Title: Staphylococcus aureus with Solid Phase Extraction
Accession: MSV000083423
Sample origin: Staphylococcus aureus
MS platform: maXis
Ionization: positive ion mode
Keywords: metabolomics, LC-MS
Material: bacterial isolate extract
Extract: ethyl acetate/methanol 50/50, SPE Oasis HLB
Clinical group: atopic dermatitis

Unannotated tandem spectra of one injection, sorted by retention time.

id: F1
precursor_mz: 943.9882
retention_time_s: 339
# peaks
    943.9909[999]
    757.9196[66]
    638.6896[30]
    492.9068[106]
    476.2201[43]
    437.1935[51]
    436.8676[53]
    244.9527[71]
    226.1311[68]
    128.9946[71]

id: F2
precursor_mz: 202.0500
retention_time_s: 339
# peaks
    202.0512[999]
    161.0946[145]
    153.9545[145]

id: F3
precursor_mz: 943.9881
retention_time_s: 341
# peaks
    943.9896[999]
    942.3063[68]
    942.2489[20]
    886.9702[43]
    886.0483[101]
    788.7722[35]
    725.5236[50]
    661.2646[27]
    571.2034[40]
    561.9142[75]
    411.7130[97]
    400.9159[55]
    318.8822[70]
    213.1095[54]

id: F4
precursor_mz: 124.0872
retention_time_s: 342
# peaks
    124.0849[999]

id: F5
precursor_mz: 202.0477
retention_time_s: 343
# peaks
    202.0485[999]
    177.9669[129]

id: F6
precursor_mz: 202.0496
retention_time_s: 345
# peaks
    202.0482[999]
    185.0199[56]
    178.9766[91]
    162.0066[252]
    161.1474[130]
    160.9732[103]
    144.9932[78]
    115.9794[120]

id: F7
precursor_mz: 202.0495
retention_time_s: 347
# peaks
    202.0487[999]
    177.9819[117]
    159.9712[85]
    87.0298[113]

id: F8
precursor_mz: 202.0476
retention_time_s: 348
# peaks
    202.0500[999]
    163.0427[124]
    162.0143[153]
    161.0901[173]
    145.1209[111]
    116.0300[132]

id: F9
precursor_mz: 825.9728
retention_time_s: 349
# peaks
    825.9626[999]
    710.9070[30]
    696.9491[31]
    693.9587[47]
    617.2057[28]
    584.9430[32]
    583.9359[60]
    579.9186[26]
    490.0433[33]
    482.0680[28]
    468.9445[40]
    359.7232[24]
    357.8902[37]
    335.8850[56]
    288.8908[61]
    272.9330[40]
    265.9019[65]
    263.9011[28]
    253.0020[35]
    248.8900[37]
    244.8763[66]
    236.9603[36]

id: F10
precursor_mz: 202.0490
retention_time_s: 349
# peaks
    202.0493[999]
    202.0155[61]
    201.1124[106]

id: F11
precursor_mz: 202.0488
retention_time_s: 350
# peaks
    202.0482[999]
    184.1618[59]
    177.9773[141]
    87.0242[121]

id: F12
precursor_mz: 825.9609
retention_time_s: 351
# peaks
    825.9686[999]
    767.0739[82]
    693.9449[163]
    693.9064[57]
    689.8712[65]
    675.9701[55]
    675.0084[58]
    581.9191[52]
    561.9249[55]
    459.8565[57]
    451.8934[104]
    411.9403[70]
    362.8948[104]
    337.9068[51]
    315.8934[60]
    278.9554[85]
    266.9258[89]
    262.8871[92]
    246.8902[62]
    245.8972[136]
    212.9160[70]
    191.9484[93]

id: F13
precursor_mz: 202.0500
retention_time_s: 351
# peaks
    202.0484[999]
    179.7209[55]

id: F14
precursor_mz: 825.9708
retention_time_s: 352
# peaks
    825.9720[999]
    823.0333[124]
    695.9494[145]
    694.9464[102]
    693.9388[282]
    684.9890[152]
    660.6834[127]
    581.9269[448]
    578.9590[176]
    564.8859[198]
    530.1339[166]
    503.9102[124]
    471.9293[131]
    438.1881[141]
    337.9043[131]
    317.8767[106]
    316.8908[169]
    265.8961[141]
    263.9036[120]
    245.8996[180]
    243.9089[247]
    230.9194[145]

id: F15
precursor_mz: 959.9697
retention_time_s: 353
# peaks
    957.9852[999]
    941.8060[654]
    923.9977[207]
    923.1373[138]
    878.0032[138]
    876.3153[344]
    857.0530[164]
    826.9352[232]
    772.5195[138]
    699.1506[353]
    676.4259[155]
    581.0448[241]
    540.9978[95]
    508.1898[232]
    454.6878[344]
    357.9111[362]

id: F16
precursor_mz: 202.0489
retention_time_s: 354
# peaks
    202.0484[999]
    160.0304[179]
    154.0359[225]
    87.0302[166]

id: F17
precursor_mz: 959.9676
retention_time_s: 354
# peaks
    958.0345[545]
    957.9676[999]
    957.8864[117]
    927.6462[78]
    926.9196[156]
    905.7637[117]
    790.9898[208]
    753.0002[318]
    680.1162[169]
    602.9626[240]
    597.0922[208]
    571.4551[279]
    565.0015[214]
    563.8485[117]
    463.9277[240]
    356.1722[266]
    246.8623[175]
    173.9918[422]

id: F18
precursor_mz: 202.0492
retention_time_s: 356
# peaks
    202.0516[999]
    179.9944[98]
    156.9833[119]
    105.0325[159]

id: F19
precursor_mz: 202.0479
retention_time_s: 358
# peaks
    202.0497[999]
    169.1208[127]
    162.9171[132]
    162.0063[37]

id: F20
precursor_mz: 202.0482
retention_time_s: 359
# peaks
    202.0509[999]
    197.0092[103]
    195.9769[109]
    177.9781[82]
    174.0563[132]
    159.9599[94]
    133.9772[76]
    87.0279[159]

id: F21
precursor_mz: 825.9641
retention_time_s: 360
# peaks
    822.0082[829]
    803.0715[548]
    694.9804[646]
    693.9421[682]
    591.7769[439]
    469.9093[963]
    442.2369[512]
    437.1733[414]
    422.3103[512]
    360.8217[768]
    337.9084[999]
    319.8894[426]
    302.9305[755]
    299.0125[439]
    273.9602[439]
    266.8930[975]
    263.8902[877]
    252.9311[463]
    245.9141[634]
    243.8974[682]
    241.9397[487]
    228.9101[621]

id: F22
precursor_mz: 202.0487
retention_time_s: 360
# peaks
    202.0491[999]
    177.9591[113]
    162.0320[81]
    119.9231[98]
    87.0297[84]

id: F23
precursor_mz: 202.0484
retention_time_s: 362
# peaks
    202.0520[999]
    179.9796[94]
    177.9754[166]

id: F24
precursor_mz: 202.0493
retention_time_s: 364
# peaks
    202.0477[999]
    184.0810[45]
    162.0763[116]

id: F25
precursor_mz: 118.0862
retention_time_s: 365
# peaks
    118.0841[999]
    113.9688[278]
    107.5176[156]

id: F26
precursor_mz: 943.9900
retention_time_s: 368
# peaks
    943.9972[999]
    923.0630[105]
    884.8866[81]
    808.6750[45]
    739.3629[85]
    728.6424[32]
    702.7128[45]
    696.7469[56]
    657.0350[56]
    644.0354[72]
    590.6141[37]
    468.7639[42]
    412.9891[45]
    392.7602[29]
    229.0647[81]
    209.0823[24]

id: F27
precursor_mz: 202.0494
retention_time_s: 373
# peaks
    202.1850[231]
    202.0492[999]
    201.9769[132]

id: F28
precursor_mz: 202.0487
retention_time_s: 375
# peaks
    202.0481[999]
    162.0911[74]
    159.9682[83]
    156.0399[51]
    87.0323[106]
    82.9457[82]

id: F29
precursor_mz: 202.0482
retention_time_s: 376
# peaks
    202.0469[999]
    164.9324[116]
    159.9709[104]
    123.0409[45]

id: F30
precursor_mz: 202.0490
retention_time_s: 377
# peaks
    202.0502[999]
    181.0990[164]
    177.9623[142]
    160.9647[107]
    156.9818[135]
    116.9717[107]
    87.0274[45]

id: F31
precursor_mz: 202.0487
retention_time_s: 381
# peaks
    202.1888[71]
    202.0461[999]
    201.8863[109]
    201.0979[127]

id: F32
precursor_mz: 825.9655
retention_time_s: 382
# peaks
    825.9736[999]
    822.0241[57]
    744.9578[62]
    695.9326[84]
    693.9440[98]
    663.3030[57]
    610.8409[55]
    583.9324[91]
    581.9401[98]
    579.9484[87]
    564.0107[55]
    561.9108[71]
    532.9647[80]
    521.8348[55]
    469.9227[91]
    357.8972[105]
    343.9467[75]
    339.9012[66]
    337.9106[73]
    252.9261[101]
    245.8952[114]
    244.8786[68]

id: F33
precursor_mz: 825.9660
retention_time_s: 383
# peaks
    825.9592[999]
    823.9415[55]
    823.1833[82]
    822.0271[52]
    803.9825[61]
    693.9169[64]
    586.6755[47]
    582.9097[78]
    581.9323[58]
    561.9328[72]
    553.9496[49]
    552.5269[60]
    533.9150[69]
    467.9251[89]
    466.9678[60]
    300.9141[45]
    262.8959[78]
    251.9389[53]
    245.8981[69]
    236.9542[63]
    231.9424[97]
    224.9330[52]

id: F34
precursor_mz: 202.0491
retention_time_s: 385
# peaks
    202.0518[999]
    189.5725[55]
    181.0123[150]

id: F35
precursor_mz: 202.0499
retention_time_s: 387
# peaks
    202.0471[999]
    195.9085[77]
    182.0604[257]
    177.9850[137]
    173.9960[167]
    115.9783[266]

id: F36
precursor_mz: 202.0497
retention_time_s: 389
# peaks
    202.0470[999]
    137.9667[99]

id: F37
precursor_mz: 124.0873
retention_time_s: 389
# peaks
    124.0873[999]
    124.0400[165]
    123.0829[165]

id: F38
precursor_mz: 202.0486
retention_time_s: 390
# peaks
    202.0480[999]
    184.1323[144]
    182.0614[38]
    87.0253[43]

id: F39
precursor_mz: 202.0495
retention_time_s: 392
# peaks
    202.0468[999]
    184.9166[100]
    183.0111[107]
    179.9655[58]
    177.9802[131]
    167.1467[83]
    166.1693[80]
    156.1023[112]
    123.1142[59]

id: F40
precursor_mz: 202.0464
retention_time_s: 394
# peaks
    202.0503[999]
    178.9727[120]
    166.1659[42]
    162.0067[106]
    143.9954[94]

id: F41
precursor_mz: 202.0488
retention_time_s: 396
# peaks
    202.0492[999]
    178.9722[126]
    163.0138[172]
    162.1010[205]
    161.0109[56]
    138.0180[129]
    87.0342[199]

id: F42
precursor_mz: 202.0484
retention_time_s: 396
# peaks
    202.0467[999]
    178.9821[140]
    149.9775[124]
    87.0257[117]

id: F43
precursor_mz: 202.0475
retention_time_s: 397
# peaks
    202.0514[999]
    185.0419[23]
    183.0212[83]
    177.9678[96]
    87.0244[113]

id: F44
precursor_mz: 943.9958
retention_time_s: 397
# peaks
    943.9940[999]
    934.5919[69]
    906.9395[46]
    902.2929[165]
    771.7847[69]
    750.7554[142]
    749.0714[131]
    646.7366[177]
    624.1846[96]
    540.9202[242]
    475.7688[142]
    471.8751[135]
    415.2088[142]
    366.1848[165]
    360.8489[184]
    330.0134[69]
    164.9310[92]
    159.1486[69]

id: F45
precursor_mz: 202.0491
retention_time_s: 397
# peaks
    202.0488[999]
    190.1348[173]
    177.9796[170]

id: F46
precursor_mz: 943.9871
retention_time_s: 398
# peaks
    943.9838[999]
    902.0278[81]
    868.8226[43]
    808.0045[99]
    807.0886[89]
    529.0631[114]
    463.2336[116]
    439.2079[104]
    408.8122[121]
    361.2342[30]
    286.9622[33]

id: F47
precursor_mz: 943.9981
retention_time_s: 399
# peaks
    943.9925[999]
    811.8295[72]
    756.6339[66]
    659.1477[63]
    633.3099[24]
    611.0991[61]
    560.7962[78]
    522.1035[68]
    401.8359[98]
    335.0208[65]
    317.9134[65]
    251.0858[107]
    175.1396[98]

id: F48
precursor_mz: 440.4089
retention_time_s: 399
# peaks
    440.4144[999]
    422.3484[67]
    384.3289[31]
    341.3125[54]
    341.2900[57]
    340.3249[285]
    337.1997[60]
    306.9415[85]
    300.2928[142]
    283.2542[34]
    278.8823[63]
    273.7095[70]
    239.2269[73]
    199.8940[29]

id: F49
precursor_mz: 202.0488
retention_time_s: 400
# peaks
    202.0510[999]
    162.1047[157]

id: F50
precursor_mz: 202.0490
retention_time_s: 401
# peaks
    202.0492[999]
    163.2129[65]
    160.9609[158]

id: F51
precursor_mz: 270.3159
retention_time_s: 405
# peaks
    270.3179[999]
    216.0239[145]
    197.1124[89]
    149.1230[132]
    135.0010[82]

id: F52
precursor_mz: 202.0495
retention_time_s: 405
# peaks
    202.0490[999]
    185.1090[174]
    87.0305[165]
    84.9434[140]

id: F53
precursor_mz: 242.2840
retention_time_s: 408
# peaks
    242.2866[999]
    225.1802[168]
    185.0225[86]
    176.1172[113]

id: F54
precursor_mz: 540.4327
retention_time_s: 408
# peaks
    538.3082[41]
    518.0353[88]
    484.7498[93]
    451.9475[68]
    422.4357[124]
    342.3120[90]
    341.3151[100]
    340.7999[39]
    340.3262[999]
    340.2667[47]
    285.2697[82]
    284.8480[64]
    283.2671[234]
    276.0466[82]
    261.0678[59]
    257.1875[91]
    200.9507[107]
    164.8541[39]
    124.1127[64]
    123.1167[90]
    102.0935[106]

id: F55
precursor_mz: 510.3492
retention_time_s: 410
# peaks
    510.3472[584]
    473.9468[100]
    469.2741[54]
    422.9723[104]
    396.3357[39]
    377.2030[111]
    332.9581[52]
    323.1115[100]
    314.8502[100]
    312.3052[87]
    311.7692[35]
    311.2979[999]
    295.1618[100]
    244.0860[115]
    163.1075[154]
    105.0012[39]

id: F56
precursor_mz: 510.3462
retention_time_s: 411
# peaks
    510.3463[999]
    508.5763[55]
    508.3351[58]
    508.0455[42]
    438.9911[61]
    432.0628[18]
    333.1587[45]
    321.8992[33]
    320.0128[23]
    316.6893[23]
    313.2938[55]
    312.2968[123]
    312.2613[33]
    311.2981[752]
    309.3416[49]
    303.1532[64]
    244.0721[55]
    238.8580[71]

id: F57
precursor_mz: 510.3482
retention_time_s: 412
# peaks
    449.8896[110]
    396.8476[126]
    355.8852[136]
    313.3193[38]
    312.3005[297]
    312.2276[108]
    311.7579[51]
    311.3002[999]
    311.2349[166]
    302.1573[69]
    244.0853[38]
    164.1292[149]
    164.1139[174]
    145.9345[46]

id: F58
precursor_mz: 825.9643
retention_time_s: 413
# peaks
    825.9551[999]
    789.7978[173]
    783.8959[113]
    693.9108[163]
    581.9316[212]
    566.0101[96]
    563.9178[133]
    548.2327[129]
    470.9188[133]
    469.9132[110]
    449.9283[176]
    447.9281[133]
    337.9014[329]
    319.9317[163]
    299.9271[136]
    288.9854[169]
    263.9172[93]
    263.8973[120]
    247.9372[146]
    246.9207[143]
    245.8943[173]
    216.9337[206]

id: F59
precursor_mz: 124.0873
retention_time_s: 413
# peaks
    124.0912[999]
    124.0723[149]

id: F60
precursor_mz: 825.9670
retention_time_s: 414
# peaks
    825.9633[999]
    823.0225[217]
    822.0232[141]
    785.1478[145]
    777.2253[189]
    697.8170[145]
    693.9576[324]
    678.1666[163]
    647.1926[151]
    583.9312[192]
    581.9384[210]
    471.9040[141]
    412.9294[129]
    375.9338[151]
    374.9087[179]
    337.8834[154]
    307.9149[204]
    293.9160[245]
    275.9080[157]
    245.8883[248]
    241.9659[132]
    229.9135[138]

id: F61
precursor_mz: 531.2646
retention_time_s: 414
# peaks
    531.2628[999]
    529.3302[33]
    516.2476[59]
    515.1943[138]
    512.1807[65]
    511.3095[45]
    488.3152[84]
    431.2286[58]
    394.8972[49]
    376.1918[136]
    375.1849[52]
    353.1624[82]
    334.0135[58]
    289.1270[84]

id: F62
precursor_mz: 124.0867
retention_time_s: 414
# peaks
    124.0874[999]
    124.0664[72]
    124.0379[189]
    123.8544[68]

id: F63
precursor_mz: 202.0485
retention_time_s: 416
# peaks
    202.0522[999]
    179.9781[55]
    159.9693[71]
    139.1115[142]
